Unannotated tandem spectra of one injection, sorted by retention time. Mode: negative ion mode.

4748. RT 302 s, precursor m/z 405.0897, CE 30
135.8623 (33), 149.0274 (33), 185.0116 (34), 226.9874 (100), 269.0340 (90), 356.1814 (30)

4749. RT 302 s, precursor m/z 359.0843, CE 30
120.9847 (15), 182.1946 (18), 185.0035 (17), 219.9041 (18), 226.9859 (100), 269.0347 (81)

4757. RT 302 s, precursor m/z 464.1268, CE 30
60.9453 (36), 61.9886 (100), 283.8687 (35), 350.8278 (33), 419.0435 (35)

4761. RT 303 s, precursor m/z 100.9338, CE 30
57.0346 (2), 59.0138 (3), 73.0297 (8), 100.9338 (100)

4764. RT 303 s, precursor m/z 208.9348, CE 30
51.0876 (73), 63.8187 (79), 64.1905 (65), 65.9840 (100), 99.6767 (64)

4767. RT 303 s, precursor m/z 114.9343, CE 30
42.6423 (4), 49.7406 (4), 58.3712 (4), 71.4343 (4), 85.3046 (4), 97.9319 (5), 114.9344 (100)

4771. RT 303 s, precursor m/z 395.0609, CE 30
116.9289 (100), 160.8945 (15), 194.9078 (17), 195.0256 (14), 226.9875 (31), 269.0339 (31), 349.0083 (22)

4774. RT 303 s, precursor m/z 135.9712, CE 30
70.0029 (11), 91.9348 (10), 135.9713 (100)

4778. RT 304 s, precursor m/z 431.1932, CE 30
116.9288 (26), 151.0964 (14), 178.9109 (23), 190.0308 (14), 190.0591 (15), 295.0684 (14), 431.1924 (100)

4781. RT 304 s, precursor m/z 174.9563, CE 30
44.9983 (21), 86.0331 (4), 112.0487 (9), 116.9289 (8), 118.9667 (8), 130.0235 (4), 130.0591 (12), 146.9615 (100), 156.9449 (5), 174.9559 (9)

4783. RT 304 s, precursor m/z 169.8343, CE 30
44.0329 (12), 91.8640 (12), 125.0148 (21), 125.0246 (100), 127.8754 (11), 134.8659 (47), 169.8350 (17)

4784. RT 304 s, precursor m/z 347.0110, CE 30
62.0109 (23), 87.1167 (21), 214.9180 (21), 347.0103 (100)

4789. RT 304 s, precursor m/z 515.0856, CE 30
63.9571 (13), 75.9596 (14), 335.1577 (15), 347.0096 (100)

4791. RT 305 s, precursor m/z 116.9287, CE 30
73.0296 (1), 99.9260 (2), 116.9288 (100)

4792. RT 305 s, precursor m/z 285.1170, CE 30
54.1033 (3), 81.6824 (3), 100.2896 (3), 233.4747 (3), 285.1169 (100)

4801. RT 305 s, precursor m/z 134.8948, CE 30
99.9263 (1), 134.8949 (100)

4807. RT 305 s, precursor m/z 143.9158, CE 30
99.9260 (100), 100.9260 (6), 100.9337 (9), 143.9162 (23)

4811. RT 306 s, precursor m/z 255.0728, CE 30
98.0250 (100), 116.9283 (53), 211.1696 (95), 219.8471 (71), 237.8714 (53)

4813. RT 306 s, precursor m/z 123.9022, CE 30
74.1024 (6), 85.9725 (6), 94.0300 (14), 123.9025 (100)

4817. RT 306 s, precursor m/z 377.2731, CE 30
70.6993 (73), 81.1236 (85), 116.9291 (100)

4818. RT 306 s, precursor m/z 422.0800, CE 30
51.9119 (30), 54.8864 (31), 61.9885 (100), 163.2997 (33)

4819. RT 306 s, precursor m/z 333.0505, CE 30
58.8188 (45), 77.4442 (46), 103.7703 (48), 154.9480 (100), 188.3769 (45), 310.3675 (49)

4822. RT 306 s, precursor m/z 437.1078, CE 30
60.0263 (62), 81.1019 (58), 128.0232 (58), 145.9106 (57), 269.0334 (100)

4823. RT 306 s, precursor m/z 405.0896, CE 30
124.1314 (28), 209.0164 (25), 226.9877 (100), 269.0340 (51)

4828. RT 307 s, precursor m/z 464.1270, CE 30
61.9885 (100), 75.4649 (23), 98.4304 (21), 123.0910 (22), 181.6451 (21), 233.3643 (27), 234.5237 (26)

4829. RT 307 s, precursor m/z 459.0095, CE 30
116.9292 (100)

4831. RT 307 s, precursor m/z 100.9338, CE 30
57.0346 (1), 59.0140 (2), 73.0297 (6), 100.9338 (100)

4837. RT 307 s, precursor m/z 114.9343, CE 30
59.0139 (4), 71.0144 (5), 88.0172 (4), 89.0286 (4), 114.9344 (100)

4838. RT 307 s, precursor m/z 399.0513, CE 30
118.8936 (10), 156.0488 (11), 202.1637 (10), 218.8545 (14), 399.0517 (100)

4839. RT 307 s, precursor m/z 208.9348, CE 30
47.1857 (92), 58.8297 (90), 173.4072 (100)

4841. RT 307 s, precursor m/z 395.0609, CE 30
116.9290 (100), 117.9287 (21), 194.9086 (21), 226.9873 (34), 269.0356 (33), 298.8765 (13), 349.0109 (16)

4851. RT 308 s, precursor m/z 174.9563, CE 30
44.9983 (23), 86.0332 (5), 112.0485 (12), 116.9287 (8), 118.9667 (8), 130.0235 (6), 130.0595 (15), 146.9615 (100), 155.9476 (4), 174.9567 (8)

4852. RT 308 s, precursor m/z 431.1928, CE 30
116.9289 (19), 178.9117 (36), 413.1801 (18), 431.1935 (100)

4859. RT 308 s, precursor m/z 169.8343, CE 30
49.0683 (11), 88.1170 (13), 125.0249 (100), 132.8685 (19), 134.8656 (66), 142.8855 (12), 169.8337 (17)

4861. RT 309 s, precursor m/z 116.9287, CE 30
73.0297 (1), 99.9259 (2), 116.9287 (100)

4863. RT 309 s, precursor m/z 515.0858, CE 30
209.0825 (7), 289.1374 (10), 296.0797 (11), 347.0119 (100), 461.1016 (14), 489.1797 (8)

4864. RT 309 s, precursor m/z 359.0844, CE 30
139.0170 (11), 226.9866 (100), 269.0330 (71), 287.1917 (14), 302.9922 (14), 318.6584 (12)

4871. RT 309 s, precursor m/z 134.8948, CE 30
134.0476 (3), 134.8668 (10), 134.8949 (100), 134.9222 (1), 134.9392 (1), 135.0314 (1), 135.0457 (1)

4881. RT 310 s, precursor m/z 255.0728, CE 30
81.0264 (46), 98.0248 (100), 116.9284 (49), 125.9305 (51), 206.0060 (53)

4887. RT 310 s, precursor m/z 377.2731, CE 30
50.9519 (53), 62.9373 (53), 116.9291 (100), 267.1536 (56)

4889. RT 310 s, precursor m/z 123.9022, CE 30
51.4239 (6), 69.4259 (6), 94.0303 (9), 100.2778 (6), 123.9023 (100)

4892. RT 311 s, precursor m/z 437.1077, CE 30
51.8129 (49), 62.6178 (51), 88.7588 (60), 96.7133 (50), 103.8235 (51), 113.4812 (49), 117.6013 (51), 234.2617 (48), 269.0341 (100)

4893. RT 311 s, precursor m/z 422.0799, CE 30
61.9886 (100), 82.5064 (29), 87.4545 (26), 169.2979 (33), 199.4765 (33), 205.4357 (24), 269.5789 (29), 394.9075 (25)

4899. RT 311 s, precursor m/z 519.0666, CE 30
57.5165 (100), 62.0225 (76), 102.7313 (80), 112.4362 (80), 191.6210 (83), 212.5473 (82), 259.7174 (80)

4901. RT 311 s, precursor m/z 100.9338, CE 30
57.0347 (2), 59.0139 (2), 73.0297 (6), 100.9338 (100)

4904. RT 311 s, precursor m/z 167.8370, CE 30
43.0855 (11), 82.0311 (11), 82.7669 (12), 115.6435 (10), 132.8680 (100), 167.8371 (30)

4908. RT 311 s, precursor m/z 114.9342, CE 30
71.0141 (5), 114.9344 (100)

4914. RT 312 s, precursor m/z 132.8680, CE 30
72.0115 (11), 115.9210 (29), 124.0141 (9), 132.8681 (100)

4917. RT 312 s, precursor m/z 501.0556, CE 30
116.9285 (100), 165.9534 (57), 231.0163 (54), 403.4858 (46)

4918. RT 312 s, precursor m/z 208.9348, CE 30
47.8662 (82), 49.8468 (93), 64.2140 (84), 140.7270 (84), 145.0069 (82), 151.8044 (84), 183.6566 (86), 185.9411 (100), 198.4772 (94)

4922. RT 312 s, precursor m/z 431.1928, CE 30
97.9048 (11), 162.9173 (13), 178.9117 (21), 272.2155 (11), 413.1801 (13), 431.1942 (100)

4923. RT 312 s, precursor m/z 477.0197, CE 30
131.8943 (87), 208.1993 (78), 265.9450 (88), 458.4638 (100)

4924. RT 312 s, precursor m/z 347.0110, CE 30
99.9436 (13), 107.0082 (14), 214.9155 (27), 254.0538 (14), 329.0033 (20), 347.0133 (100)

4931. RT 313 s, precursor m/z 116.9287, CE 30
73.0297 (1), 99.9259 (2), 116.9288 (100)

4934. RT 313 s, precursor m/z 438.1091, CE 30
63.4191 (59), 73.6980 (57), 117.7469 (59), 195.8959 (59), 214.6656 (61), 269.0347 (100), 288.6800 (67), 308.5274 (64)

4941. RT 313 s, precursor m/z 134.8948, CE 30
134.0474 (3), 134.8668 (10), 134.8949 (100), 134.9156 (1), 134.9221 (1), 134.9391 (1), 135.0316 (1), 135.0457 (1)

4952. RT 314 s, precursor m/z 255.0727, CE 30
64.8430 (100), 69.8437 (85), 150.9848 (96), 161.5255 (91)

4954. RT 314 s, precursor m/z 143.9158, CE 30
85.8882 (7), 99.9260 (100), 100.9339 (12), 143.9160 (26)

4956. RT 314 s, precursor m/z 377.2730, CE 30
105.8970 (15), 116.9288 (100), 117.9287 (13), 187.9137 (14), 219.7774 (14), 316.6571 (13)

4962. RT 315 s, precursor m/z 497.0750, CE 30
53.0127 (77), 73.0560 (72), 110.1462 (84), 133.9669 (83), 139.1610 (100), 389.9465 (98)

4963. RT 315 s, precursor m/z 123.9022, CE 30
47.2703 (5), 91.1758 (4), 94.0304 (6), 123.9024 (100)

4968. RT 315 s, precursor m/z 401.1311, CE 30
51.8617 (4), 52.8527 (5), 57.8365 (5), 72.8540 (4), 76.4031 (4), 88.5578 (4), 251.0244 (7), 269.0342 (100), 270.0340 (5), 274.5225 (4)

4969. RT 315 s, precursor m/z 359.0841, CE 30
71.9444 (10), 92.3977 (11), 226.9870 (100), 269.0347 (77)

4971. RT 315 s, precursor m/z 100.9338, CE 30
57.0346 (1), 59.0139 (2), 73.0296 (5), 100.9338 (100)

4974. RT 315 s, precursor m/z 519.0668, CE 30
68.4733 (96), 78.1280 (99), 151.2240 (85), 335.1991 (93), 425.2045 (100)

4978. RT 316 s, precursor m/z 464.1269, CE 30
61.9885 (100), 106.6939 (10), 131.3563 (9), 141.8295 (9)

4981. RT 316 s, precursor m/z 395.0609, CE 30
89.0415 (19), 116.9285 (100), 226.9879 (44), 269.0360 (51), 349.0116 (36)

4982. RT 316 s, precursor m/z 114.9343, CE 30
97.9314 (5), 104.4220 (4), 108.4701 (4), 114.9344 (100)

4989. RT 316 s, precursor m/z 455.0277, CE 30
50.2653 (19), 51.4221 (22), 54.8576 (26), 149.6160 (22), 156.6351 (21), 165.7642 (24), 391.2329 (100), 409.2462 (68)

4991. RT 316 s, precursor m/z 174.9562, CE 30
44.9983 (19), 112.0487 (12), 116.9287 (11), 118.9668 (9), 130.0234 (7), 130.0596 (18), 146.9615 (100), 155.9477 (7), 156.9449 (5), 174.9571 (8)

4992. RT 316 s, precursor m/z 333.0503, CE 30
61.0351 (49), 64.9750 (43), 154.9479 (100), 299.0923 (54)

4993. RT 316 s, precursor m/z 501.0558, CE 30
61.9886 (73), 116.9289 (87), 240.1278 (61), 299.2064 (77), 439.0224 (98), 472.0197 (100)

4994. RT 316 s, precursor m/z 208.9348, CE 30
50.7006 (90), 51.2807 (100), 58.2516 (87), 65.1568 (98), 97.4770 (100), 147.5016 (93)

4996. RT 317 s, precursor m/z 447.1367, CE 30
269.0341 (100), 270.0367 (6), 287.0456 (4), 401.1349 (5)

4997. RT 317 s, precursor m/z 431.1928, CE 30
61.0565 (7), 116.9289 (10), 137.1779 (7), 162.9160 (11), 178.9117 (17), 252.0834 (7), 261.8042 (7), 274.9329 (11), 413.1844 (12), 431.1946 (100)

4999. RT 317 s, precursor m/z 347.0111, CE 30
58.4866 (12), 126.7805 (13), 214.9142 (19), 329.0031 (28), 347.0119 (100)

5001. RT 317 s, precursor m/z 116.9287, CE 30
73.0298 (1), 99.9259 (2), 116.9288 (100)

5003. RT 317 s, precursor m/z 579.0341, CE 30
67.0380 (10), 78.9736 (10), 110.0189 (10), 116.9287 (100), 193.1466 (10), 231.0802 (11), 373.0992 (12), 445.3321 (11)

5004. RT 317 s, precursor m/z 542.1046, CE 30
61.9887 (100), 107.9725 (21), 319.7039 (26), 517.2992 (26)

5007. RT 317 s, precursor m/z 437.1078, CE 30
55.9928 (26), 64.7687 (23), 74.1797 (21), 187.8921 (22), 269.0345 (100)

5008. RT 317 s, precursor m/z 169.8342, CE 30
97.8593 (16), 125.0247 (83), 132.8678 (28), 134.8657 (100), 149.0058 (11), 157.0937 (12), 169.8346 (44)

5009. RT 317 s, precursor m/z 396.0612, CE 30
84.1347 (79), 92.3943 (96), 107.9361 (75), 123.6918 (81), 125.8836 (92), 132.5793 (74), 232.3113 (100)

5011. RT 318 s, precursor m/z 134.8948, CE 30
99.9262 (1), 134.8949 (100)

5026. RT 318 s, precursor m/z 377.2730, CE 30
116.9289 (100), 232.2816 (13), 315.8487 (17), 358.8451 (16)

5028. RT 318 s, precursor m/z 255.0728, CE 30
129.0286 (100), 144.0079 (81)

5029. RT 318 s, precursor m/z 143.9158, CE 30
99.9259 (100), 100.9340 (21), 143.9161 (30)

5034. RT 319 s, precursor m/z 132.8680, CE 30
115.9212 (26), 132.8681 (100)

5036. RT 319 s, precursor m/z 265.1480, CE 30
96.9603 (17), 265.1482 (100)

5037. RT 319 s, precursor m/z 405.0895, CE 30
75.0730 (26), 116.9291 (24), 226.9878 (100), 269.0352 (95), 342.6979 (24)

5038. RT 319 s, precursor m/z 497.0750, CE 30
112.0666 (62), 121.9408 (58), 274.8826 (100), 461.1013 (95)

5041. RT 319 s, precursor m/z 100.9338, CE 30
57.0345 (1), 59.0139 (1), 73.0296 (4), 100.9338 (100)

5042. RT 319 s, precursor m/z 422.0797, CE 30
54.0478 (26), 61.9886 (100), 63.9417 (26), 67.6507 (31), 187.3531 (34), 237.6329 (28)

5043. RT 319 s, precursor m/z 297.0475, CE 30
183.0132 (28), 259.7441 (12), 264.9863 (17), 272.2649 (12), 278.8189 (19), 281.0150 (24), 297.0492 (100)

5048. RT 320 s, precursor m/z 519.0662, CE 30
78.5558 (70), 116.1230 (71), 116.9288 (85), 132.5423 (97), 235.7067 (76), 349.0146 (100)

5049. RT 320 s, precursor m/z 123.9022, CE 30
93.8204 (5), 94.0300 (8), 123.9025 (100)

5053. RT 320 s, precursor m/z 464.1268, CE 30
61.9884 (100), 107.0735 (12), 123.8527 (11), 272.9994 (11), 274.2778 (10), 294.2133 (11)

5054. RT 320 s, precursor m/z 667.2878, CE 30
74.0251 (2), 110.0052 (3), 181.8184 (2), 265.1125 (4), 265.1483 (100), 266.1532 (5)

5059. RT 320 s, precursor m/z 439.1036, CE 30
52.3462 (59), 58.3195 (55), 79.8924 (56), 84.4850 (53), 108.4705 (59), 145.3174 (54), 165.2302 (57), 265.1471 (100), 269.0356 (61)

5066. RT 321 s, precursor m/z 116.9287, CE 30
73.0298 (1), 99.9260 (2), 116.9288 (100)

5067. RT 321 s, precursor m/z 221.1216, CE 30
83.5363 (100), 129.6451 (92), 154.2956 (86), 194.0283 (90)

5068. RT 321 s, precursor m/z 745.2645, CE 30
144.9457 (3), 187.2031 (3), 265.1483 (100), 265.1767 (3), 266.1498 (4), 410.9747 (3)

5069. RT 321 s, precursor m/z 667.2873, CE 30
163.0608 (8), 265.1483 (100), 266.1516 (36), 267.1468 (10)

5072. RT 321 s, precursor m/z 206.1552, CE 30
51.9757 (3), 53.2119 (3), 189.3979 (3), 206.1554 (100)

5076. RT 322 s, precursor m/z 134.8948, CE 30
134.0476 (2), 134.8669 (10), 134.8949 (100), 134.9157 (1), 134.9220 (1), 134.9396 (1), 135.0312 (1), 135.0457 (1)

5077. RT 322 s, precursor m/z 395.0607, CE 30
57.0452 (44), 81.0199 (54), 109.9526 (46), 172.8624 (54), 172.9149 (46), 265.1494 (100)

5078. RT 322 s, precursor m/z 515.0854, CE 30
73.9014 (4), 124.8567 (5), 139.0058 (4), 347.0114 (100), 348.0135 (11), 461.0975 (22)

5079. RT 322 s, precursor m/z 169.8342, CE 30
44.0461 (9), 105.0829 (9), 125.0247 (82), 132.8680 (35), 134.8654 (100), 152.9065 (9), 169.8340 (45)

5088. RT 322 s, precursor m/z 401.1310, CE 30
172.0504 (3), 195.8008 (3), 242.0579 (3), 251.0248 (5), 263.8196 (3), 269.0342 (100), 270.0349 (8)

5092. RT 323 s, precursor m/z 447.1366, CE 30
170.9967 (5), 239.0504 (4), 269.0341 (100), 269.0664 (8), 329.6637 (4)

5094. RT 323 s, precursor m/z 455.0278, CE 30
206.2413 (19), 256.0484 (20), 391.2360 (100), 409.2476 (70)

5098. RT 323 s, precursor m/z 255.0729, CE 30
62.4161 (85), 70.5711 (91), 100.8335 (98), 110.6962 (100), 115.9785 (82)

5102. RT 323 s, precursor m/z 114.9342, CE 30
51.9578 (4), 71.0137 (4), 114.9344 (100)

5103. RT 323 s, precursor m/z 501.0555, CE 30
116.9290 (93), 231.0147 (76), 439.0203 (100), 442.9810 (45), 455.0124 (36), 472.0196 (77)

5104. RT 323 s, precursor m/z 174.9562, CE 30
112.0487 (23), 122.0296 (18), 130.0600 (19), 146.9607 (100), 159.8838 (15)

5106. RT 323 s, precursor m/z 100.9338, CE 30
57.0345 (1), 59.0140 (1), 73.0297 (3), 100.9338 (100)

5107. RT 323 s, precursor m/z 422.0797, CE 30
61.9885 (100), 81.3049 (17), 115.3797 (17), 156.7053 (21), 371.0949 (17)

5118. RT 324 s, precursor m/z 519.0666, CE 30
72.7533 (70), 85.9335 (66), 136.6354 (62), 286.7301 (67), 348.0135 (100), 425.6060 (68)

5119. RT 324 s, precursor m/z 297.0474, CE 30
55.9752 (19), 149.0091 (26), 264.9862 (22), 278.8211 (28), 281.0162 (28), 297.0491 (100)

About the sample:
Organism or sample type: Chryseobacterium timonianum
Instrument: Thermo Orbitrap Exploris 120
Treatment: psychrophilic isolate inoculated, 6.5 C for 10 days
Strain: isolate G5
Material: sterilized milk culture
Method: negative ion mode
Group: psychrophile
Run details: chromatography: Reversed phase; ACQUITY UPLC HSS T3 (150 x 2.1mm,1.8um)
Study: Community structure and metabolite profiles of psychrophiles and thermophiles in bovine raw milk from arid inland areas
